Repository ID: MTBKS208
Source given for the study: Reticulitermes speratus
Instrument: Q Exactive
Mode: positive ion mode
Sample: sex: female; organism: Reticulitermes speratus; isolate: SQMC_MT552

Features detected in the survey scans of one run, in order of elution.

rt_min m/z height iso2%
40.82 335.222 2.9e4 -
40.82 838.713 2.9e4 -
40.82 304.300 2.8e4 -
40.82 681.254 2.6e4 -
40.82 295.227 2.4e4 -
40.82 388.254 2.4e4 -
40.85 310.841 2.6e4 -
40.88 810.639 1.1e5 27
40.88 807.691 8.8e4 -
40.88 671.559 7.6e4 -
40.88 827.617 7.2e4 23
40.88 659.559 6.4e4 -
40.88 768.615 5.4e4 -
40.88 789.546 3.1e4 -
40.88 838.663 2.9e4 -
40.88 887.673 2.6e4 -
40.91 544.509 3.1e4 -
40.91 866.743 2.9e4 -
40.91 318.153 2.1e4 -
40.94 641.506 1.1e5 -
40.94 641.404 9.0e4 -
40.94 625.430 4.5e4 -
40.94 509.530 3.2e4 -
40.98 294.867 3.2e4 -
40.98 694.599 2.6e4 -
41.01 853.632 1.3e5 28
41.01 914.694 2.6e4 -
41.03 565.363 2.2e4 -
41.06 319.872 2.2e4 -
41.09 837.659 7.3e4 -
41.09 765.522 6.7e4 -
41.09 892.762 5.4e4 -
41.09 913.691 4.0e4 -
41.09 901.668 3.2e4 -
41.09 727.567 2.2e4 -
41.12 820.704 1.2e5 29
41.12 917.644 6.4e4 -
41.12 841.633 4.6e4 -
41.12 831.669 4.0e4 -
41.12 800.698 2.7e4 -
41.12 762.219 2.3e4 -
41.12 446.007 2.2e4 -
41.15 624.629 3.5e4 -
41.18 323.957 2.8e4 -
41.21 692.619 3.7e4 -
41.21 770.678 3.5e4 -
41.21 713.549 2.4e4 -
41.23 654.604 6.9e4 -
41.23 675.533 6.3e4 -
41.23 655.607 5.3e4 -
41.23 304.263 4.3e4 -
41.23 676.660 3.7e4 -
41.23 659.560 2.9e4 -
41.23 380.949 2.3e4 -
41.26 826.714 1.3e5 -
41.26 846.720 4.2e4 -
41.29 789.600 9.0e4 -
41.29 847.643 9.0e4 -
41.29 773.627 3.9e4 -
41.29 828.724 3.7e4 -
41.29 668.656 3.5e4 -
41.29 1046.772 3.0e4 -
41.29 798.641 2.7e4 -
41.34 656.583 3.2e4 -
41.37 827.717 7.4e4 -
41.39 813.701 2.2e4 -
41.43 854.745 1.1e5 19
41.43 304.272 2.6e4 -
41.43 387.952 2.1e4 -
41.43 493.389 2.1e4 -
41.46 859.700 4.0e4 -
41.46 536.577 3.6e4 -
41.46 650.609 3.3e4 -
41.49 875.674 9.0e4 31
41.49 836.734 2.5e4 -
41.49 698.666 2.5e4 -
41.51 838.714 2.7e4 -
41.54 898.729 3.4e4 -
41.57 304.188 2.8e4 -
41.57 824.655 2.7e4 -
41.57 871.606 2.3e4 -
41.57 348.922 2.2e4 -
41.60 708.614 1.0e5 17
41.60 616.534 5.2e4 -
41.60 850.677 3.6e4 -
41.60 729.543 3.3e4 -
41.60 680.619 2.8e4 -
41.60 825.660 2.8e4 -
41.60 1047.775 2.8e4 -
41.60 377.018 2.2e4 -
41.62 703.527 7.5e4 -
41.62 758.631 3.0e4 -
41.67 645.523 2.6e4 -
41.67 840.727 2.3e4 -
41.67 942.724 2.3e4 -
41.73 782.687 4.0e4 -
41.78 814.671 8.5e4 -
41.78 835.600 5.3e4 -
41.78 680.481 2.4e4 -
41.81 829.633 4.2e4 -
